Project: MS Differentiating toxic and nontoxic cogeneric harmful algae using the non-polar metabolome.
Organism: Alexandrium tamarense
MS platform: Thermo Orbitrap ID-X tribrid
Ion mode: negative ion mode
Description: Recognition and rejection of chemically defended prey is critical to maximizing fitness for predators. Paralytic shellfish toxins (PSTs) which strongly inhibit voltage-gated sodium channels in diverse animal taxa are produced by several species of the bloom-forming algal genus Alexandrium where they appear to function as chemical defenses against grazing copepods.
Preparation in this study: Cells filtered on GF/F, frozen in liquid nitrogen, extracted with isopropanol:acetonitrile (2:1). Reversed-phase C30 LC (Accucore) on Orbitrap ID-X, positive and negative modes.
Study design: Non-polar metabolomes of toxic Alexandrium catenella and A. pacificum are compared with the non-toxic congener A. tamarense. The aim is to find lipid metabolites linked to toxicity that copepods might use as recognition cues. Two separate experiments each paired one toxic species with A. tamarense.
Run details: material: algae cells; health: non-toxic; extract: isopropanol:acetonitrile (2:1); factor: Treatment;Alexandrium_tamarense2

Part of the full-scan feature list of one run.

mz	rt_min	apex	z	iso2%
695.558	4.99	1.1e5	-	-
654.531	4.99	1.1e5	-	-
580.494	5.00	5.8e5	1	10
855.537	5.00	4.9e5	1	10
703.563	5.00	2.1e5	1	-
991.513	5.00	1.1e5	-	-
860.647	5.00	1.0e5	1	-
830.637	5.01	1.6e5	-	-
823.483	5.02	2.0e5	1	-
345.104	5.04	2.5e5	-	-
752.516	5.04	1.9e5	-	-
795.484	5.04	1.2e5	1	-
821.500	5.04	1.1e5	1	-
220.984	5.04	1.0e5	-	-
955.667	5.05	3.6e5	1	20
726.500	5.05	1.7e5	-	-
1149.366	5.05	1.4e5	1	-
341.145	5.05	1.4e5	-	-
814.561	5.06	2.5e5	1	-
621.582	5.06	2.0e5	-	-
1045.681	5.06	1.5e5	1	-
674.536	5.06	1.3e5	1	-
747.589	5.06	1.1e5	-	-
248.961	5.07	3.4e5	-	-
591.572	5.07	3.4e5	1	-
706.563	5.07	1.9e5	1	-
651.568	5.07	1.9e5	1	-
770.487	5.07	1.3e5	-	-
1013.550	5.07	1.2e5	1	-
769.511	5.07	1.2e5	1	-
1301.974	5.07	2.0e5	1	-
677.584	5.08	4.3e5	1	-
659.489	5.08	2.3e5	-	-
681.531	5.08	2.3e5	1	-
773.467	5.08	2.1e5	-	-
767.579	5.08	1.4e5	1	-
635.598	5.08	1.3e5	1	-
771.589	5.08	1.2e5	-	-
1005.683	5.09	6.2e5	1	25
771.484	5.09	5.3e5	1	12
716.524	5.09	4.2e5	1	-
655.515	5.09	1.8e5	1	-
605.587	5.09	1.0e5	-	-
818.592	5.10	2.5e5	1	-
698.540	5.10	1.4e5	1	-
651.520	5.10	1.0e5	-	-
703.599	5.12	3.6e5	1	-
1173.292	5.12	3.4e5	1	92
729.512	5.13	5.8e5	1	12
639.484	5.13	4.4e5	1	-
789.625	5.13	2.5e5	1	-
401.005	5.13	1.2e5	-	-
797.499	5.14	1.2e5	1	-
593.082	5.14	1.2e5	-	-
1035.643	5.14	1.0e5	-	-
844.595	5.14	1.0e5	-	-
779.652	5.15	6.4e5	1	16
844.607	5.15	2.8e5	1	-
728.515	5.15	1.7e5	-	-
774.465	5.17	4.6e5	1	12
728.475	5.17	2.6e5	1	-
759.551	5.17	1.3e5	1	-
241.011	5.17	1.2e5	-	-
351.008	5.18	9.9e4	-	-
1080.698	5.19	1.7e5	1	-
800.481	5.19	1.4e5	1	-
754.491	5.19	9.8e4	-	-
653.480	5.19	4.6e5	1	-
686.503	5.19	4.3e5	1	-
1227.670	5.19	4.3e5	1	31
613.331	5.19	1.7e5	2	-
721.468	5.19	1.7e5	-	-
652.484	5.19	1.3e5	-	-
501.036	5.19	1.1e5	-	-
756.509	5.19	9.8e4	-	-
627.464	5.20	3.6e5	1	-
831.572	5.20	1.8e5	1	-
626.466	5.20	1.3e5	-	-
710.519	5.20	1.0e5	-	-
753.555	5.21	2.6e5	1	29
921.541	5.21	1.2e5	1	-
817.504	5.21	1.1e5	-	-
695.503	5.22	4.9e5	1	-
649.513	5.22	3.4e5	1	-
853.554	5.22	2.7e5	1	-
749.534	5.22	2.4e5	1	-
1436.165	5.22	1.9e5	1	41
584.525	5.23	3.2e5	1	-
873.625	5.23	1.4e5	1	-
800.553	5.23	1.2e5	-	-
511.485	5.23	1.2e5	-	-
689.409	5.23	9.8e4	-	-
699.568	5.23	9.6e4	-	-
571.497	5.24	3.5e5	1	31
731.594	5.24	2.1e5	1	-
993.647	5.24	1.6e5	-	-
844.571	5.24	1.3e5	1	-
727.494	5.24	1.2e5	-	-
1018.660	5.24	9.7e4	-	-
1066.655	5.25	6.0e5	1	27
1279.973	5.25	3.6e5	1	35
1225.981	5.25	1.7e5	1	-
1035.644	5.25	1.5e5	1	-
1019.664	5.25	1.2e5	-	-
1009.699	5.25	1.1e5	-	-
983.539	5.25	1.1e5	-	-
855.636	5.26	4.0e5	1	21
667.515	5.26	2.3e5	-	-
625.460	5.26	2.2e5	-	-
653.500	5.26	2.0e5	1	-
741.579	5.26	1.9e5	1	-
1252.977	5.26	1.8e5	-	-
845.630	5.26	1.7e5	1	-
791.641	5.26	1.4e5	1	-
814.561	5.26	1.2e5	-	-
858.548	5.27	3.8e5	1	-
622.541	5.27	2.1e5	1	-
1490.058	5.27	2.1e5	1	95
255.233	5.27	1.9e5	-	-
1626.111	5.27	1.4e5	1	88
580.494	5.27	1.3e5	-	-
981.524	5.27	1.1e5	-	-
1824.460	5.27	9.7e4	-	-
706.563	5.28	1.9e5	-	-
923.641	5.28	1.4e5	1	-
746.487	5.29	1.8e5	-	-
994.650	5.29	1.7e5	-	-
749.466	5.29	1.4e5	-	-
685.537	5.29	1.4e5	1	-
327.233	5.29	1.2e5	-	-
926.536	5.29	1.1e5	1	-
943.501	5.30	4.2e5	1	49
1699.092	5.30	3.2e5	1	73
628.552	5.30	3.0e5	1	-
1542.023	5.30	1.3e5	1	-
793.474	5.30	1.3e5	-	-
764.581	5.30	1.1e5	-	-
1011.488	5.30	9.6e4	-	-
1132.826	5.31	2.2e5	1	32
951.514	5.31	1.3e5	1	-
1836.060	5.31	9.8e4	1	-
1571.040	5.31	3.5e5	1	-
1067.507	5.31	3.3e5	1	42
1570.037	5.31	2.1e5	-	-
1027.494	5.31	1.1e5	-	-
1725.108	5.32	4.6e5	1	90
1089.504	5.32	1.3e5	1	-
1634.162	5.32	1.2e5	-	-
704.515	5.32	1.1e5	-	-
705.512	5.33	5.1e5	1	12
581.022	5.33	1.0e5	-	-
801.565	5.34	3.0e5	-	-
664.309	5.34	2.4e5	1	-
1517.058	5.34	1.1e5	1	74
808.540	5.34	1.0e5	-	-
773.500	5.34	9.9e4	-	-
1479.042	5.35	2.8e5	1	67
722.503	5.35	2.3e5	1	-
805.668	5.35	1.8e5	-	-
1070.670	5.35	1.2e5	-	-
676.513	5.36	1.9e5	1	-
614.517	5.36	1.6e5	-	-
684.487	5.37	3.0e5	-	-
787.552	5.37	2.6e5	1	-
879.636	5.37	2.3e5	1	-
598.497	5.37	1.8e5	-	-
1059.715	5.37	1.3e5	1	-
831.559	5.37	1.3e5	1	-
649.614	5.37	1.1e5	-	-
1354.005	5.38	5.9e5	1	-
293.176	5.38	4.3e5	-	-
560.481	5.38	3.2e5	1	34
667.515	5.38	2.9e5	1	-
1380.004	5.38	2.6e5	1	44
785.566	5.38	1.8e5	1	-
678.476	5.38	1.7e5	-	-
779.652	5.38	1.5e5	1	-
991.689	5.38	1.4e5	1	-
1353.008	5.38	1.3e5	-	-
844.608	5.38	1.3e5	-	-
819.615	5.38	1.2e5	1	-
638.497	5.38	1.1e5	-	-
800.626	5.39	6.6e5	1	13
799.483	5.39	6.0e5	1	20
775.558	5.39	3.8e5	1	23
759.615	5.39	1.3e5	-	-
945.649	5.39	1.2e5	1	-
982.527	5.39	1.0e5	-	-
1121.934	5.40	3.8e5	1	-
779.725	5.40	2.6e5	1	-
255.233	5.40	2.5e5	-	-
694.524	5.40	2.0e5	1	-
580.530	5.40	1.6e5	-	-
948.681	5.40	1.5e5	-	-
740.514	5.40	1.3e5	-	-
815.641	5.40	1.2e5	-	-
796.503	5.41	2.4e5	-	-
703.497	5.41	1.7e5	1	-
1059.493	5.41	1.3e5	1	-
1019.663	5.41	1.0e5	1	-
1037.511	5.42	4.2e5	1	28
991.506	5.42	3.7e5	1	28
691.515	5.42	2.5e5	1	-
693.531	5.42	1.3e5	1	82
172.830	5.42	1.1e5	-	-
1406.955	5.42	1.0e5	-	-
159.975	5.43	2.3e5	-	-
947.678	5.43	2.1e5	-	-
959.496	5.43	1.7e5	1	38
507.443	5.43	1.5e5	-	-
811.594	5.43	1.2e5	1	-
691.500	5.43	1.1e5	-	-
1275.887	5.43	1.0e5	1	-
1975.508	5.43	9.6e4	-	-
1352.029	5.43	5.0e5	1	40
869.561	5.43	4.1e5	1	-
1007.865	5.43	4.0e5	1	31
791.545	5.43	2.3e5	1	34
995.664	5.43	2.0e5	1	-
743.583	5.43	1.9e5	1	-
509.459	5.43	1.4e5	-	-
897.662	5.43	1.2e5	1	-
168.836	5.43	1.0e5	-	-
1147.950	5.43	1.0e5	1	-
1608.053	5.43	9.7e4	-	-
1636.046	5.44	5.6e5	1	84
983.539	5.44	5.4e5	1	-
453.395	5.44	1.4e5	-	-
367.358	5.45	3.5e5	1	-
170.833	5.45	1.4e5	-	-
1406.020	5.45	1.4e5	1	-
759.587	5.45	1.3e5	-	-
915.551	5.45	1.2e5	1	-
913.534	5.45	1.2e5	1	-
467.284	5.46	5.1e5	1	-
1033.881	5.46	3.7e5	1	24
1378.043	5.46	3.0e5	1	59
735.589	5.46	2.2e5	1	-
981.523	5.46	1.9e5	-	-
1163.381	5.46	1.7e5	-	-
1634.067	5.46	1.3e5	1	-
1609.054	5.46	1.0e5	-	-
858.595	5.47	2.5e5	1	-
1380.021	5.47	2.2e5	1	47
173.436	5.48	1.4e5	-	-
785.603	5.48	1.4e5	1	101
887.626	5.48	1.1e5	1	-
825.498	5.49	4.8e5	1	19
1273.875	5.49	1.8e5	1	-
1406.038	5.50	1.9e5	1	60
761.605	5.50	1.8e5	1	-
1009.699	5.50	1.3e5	1	-
1505.095	5.50	9.9e4	-	-
827.539	5.51	5.7e5	1	23
248.961	5.51	3.5e5	-	-
823.515	5.51	3.0e5	1	-
854.558	5.51	1.1e5	1	-
880.579	5.52	2.5e5	-	-
951.545	5.53	2.9e5	-	-
858.548	5.53	2.2e5	1	-
952.550	5.54	3.4e5	-	-
595.542	5.54	1.4e5	-	-
415.021	5.55	1.1e5	-	-
368.999	5.55	1.0e5	-	-
694.563	5.56	4.7e5	-	-
808.541	5.56	1.5e5	-	-
1020.539	5.56	1.4e5	-	-
953.552	5.56	1.4e5	1	-
1634.161	5.56	1.0e5	1	-
719.594	5.57	2.9e5	1	-
799.582	5.57	2.8e5	1	-
696.471	5.58	1.4e5	-	-
957.683	5.58	1.3e5	1	-
1009.555	5.58	1.2e5	1	-
789.565	5.59	5.7e5	1	-
691.500	5.59	5.7e5	1	-
697.468	5.59	5.0e5	1	-
695.566	5.59	1.8e5	-	-
757.562	5.59	1.4e5	1	-
823.609	5.59	1.1e5	1	-
982.527	5.59	1.1e5	-	-
745.610	5.60	3.0e5	1	-
1152.946	5.60	2.1e5	-	-
1179.941	5.60	2.0e5	1	-
645.495	5.60	1.8e5	1	-
796.540	5.60	1.2e5	-	-
759.578	5.60	1.1e5	1	-
787.594	5.61	2.5e5	1	-
585.473	5.61	2.2e5	1	-
745.599	5.61	1.4e5	1	-
815.641	5.62	1.1e5	-	-
1088.664	5.63	2.2e5	1	30
674.503	5.63	1.7e5	1	-
1205.957	5.63	1.2e5	1	-
665.497	5.63	1.1e5	-	-
1928.366	5.63	9.9e4	1	-
1179.959	5.64	2.8e5	1	28
943.664	5.64	2.1e5	1	35
610.541	5.64	1.8e5	1	-
997.694	5.64	1.4e5	1	-
805.620	5.65	3.1e5	1	-
535.474	5.65	1.9e5	1	-
1860.380	5.66	3.6e5	1	75
881.652	5.66	3.5e5	1	-
998.550	5.66	2.0e5	1	-
611.489	5.67	3.4e5	1	-
1205.974	5.67	3.1e5	1	26
942.660	5.67	3.1e5	-	-
733.610	5.67	1.6e5	1	-
1015.976	5.67	1.4e5	1	-
1231.973	5.67	1.4e5	1	-
981.524	5.67	1.3e5	-	-
750.550	5.67	2.0e5	-	-
844.595	5.67	1.7e5	-	-
847.646	5.67	1.6e5	1	-
672.534	5.67	1.5e5	-	-
1353.831	5.67	1.3e5	1	-
1118.500	5.67	1.2e5	1	-
703.494	5.67	1.1e5	-	-
809.594	5.67	1.0e5	-	-
691.599	5.68	4.6e5	1	12
841.657	5.68	1.2e5	1	-
745.578	5.69	3.4e5	1	-
759.626	5.69	2.6e5	1	-
547.399	5.69	2.4e5	1	-
691.552	5.69	1.5e5	1	-
907.667	5.69	1.4e5	1	-
192.989	5.69	1.3e5	-	-
970.563	5.69	1.2e5	1	-
715.646	5.69	1.0e5	-	-
971.665	5.69	1.0e5	-	-
751.584	5.70	5.5e5	1	17
595.542	5.70	2.9e5	1	-
542.491	5.70	2.2e5	-	-
1032.018	5.70	2.2e5	1	-
737.536	5.70	1.8e5	1	-
723.484	5.70	1.8e5	-	-
1018.530	5.70	1.2e5	1	-
891.657	5.70	1.2e5	1	-
727.508	5.70	1.1e5	-	-
1045.681	5.70	1.0e5	1	-
593.487	5.71	5.3e5	1	-
565.405	5.71	4.1e5	1	-
1248.311	5.71	3.4e5	1	71
591.404	5.71	2.7e5	1	-
708.578	5.71	2.7e5	1	-
1247.310	5.71	2.6e5	-	-
717.615	5.71	2.2e5	1	-
705.512	5.71	2.2e5	1	-
807.578	5.71	2.1e5	1	-
781.543	5.71	1.4e5	-	-
590.408	5.71	1.4e5	-	-
898.579	5.71	1.1e5	-	-
213.015	5.71	1.1e5	-	-
869.628	5.71	1.0e5	1	-
795.563	5.71	9.6e4	-	-
663.629	5.72	1.7e5	1	-
564.408	5.72	1.5e5	-	-
1374.010	5.72	1.4e5	1	-
794.590	5.72	1.4e5	-	-
741.555	5.72	1.0e5	-	-
819.572	5.72	9.6e4	-	-
845.587	5.73	5.4e5	1	22
1464.042	5.73	5.4e5	1	70
731.528	5.73	4.0e5	1	-
782.547	5.73	1.2e5	-	-
730.531	5.73	1.1e5	-	-
767.571	5.74	4.9e5	1	31
896.508	5.74	2.4e5	1	-
633.619	5.74	2.3e5	1	-
770.572	5.74	1.2e5	-	-
905.652	5.74	1.0e5	1	-
1717.146	5.75	1.1e5	1	-
1832.050	5.76	2.2e5	1	88
973.511	5.76	1.9e5	1	51
628.552	5.76	1.5e5	1	-
962.498	5.76	1.1e5	-	-
1922.082	5.77	6.5e5	1	-
691.501	5.77	2.2e5	1	-
1672.913	5.77	1.4e5	-	-
645.495	5.77	1.1e5	-	-
799.515	5.77	1.0e5	1	-
1097.517	5.78	3.0e5	1	35
757.543	5.79	1.3e5	1	-
417.017	5.79	1.1e5	-	-
1119.515	5.79	1.1e5	1	-
747.614	5.79	1.1e5	-	-
341.004	5.79	1.8e5	-	-
773.566	5.79	1.0e5	-	-
893.673	5.79	1.0e5	1	-
408.991	5.79	1.0e5	-	-
825.604	5.79	9.9e4	1	-
724.519	5.81	6.6e5	1	10
678.529	5.81	5.7e5	1	-
600.512	5.81	2.5e5	1	31
988.710	5.81	2.0e5	1	-
778.561	5.81	1.9e5	1	-
799.582	5.82	2.8e5	1	-
320.998	5.82	1.2e5	-	-
872.564	5.82	1.1e5	1	-
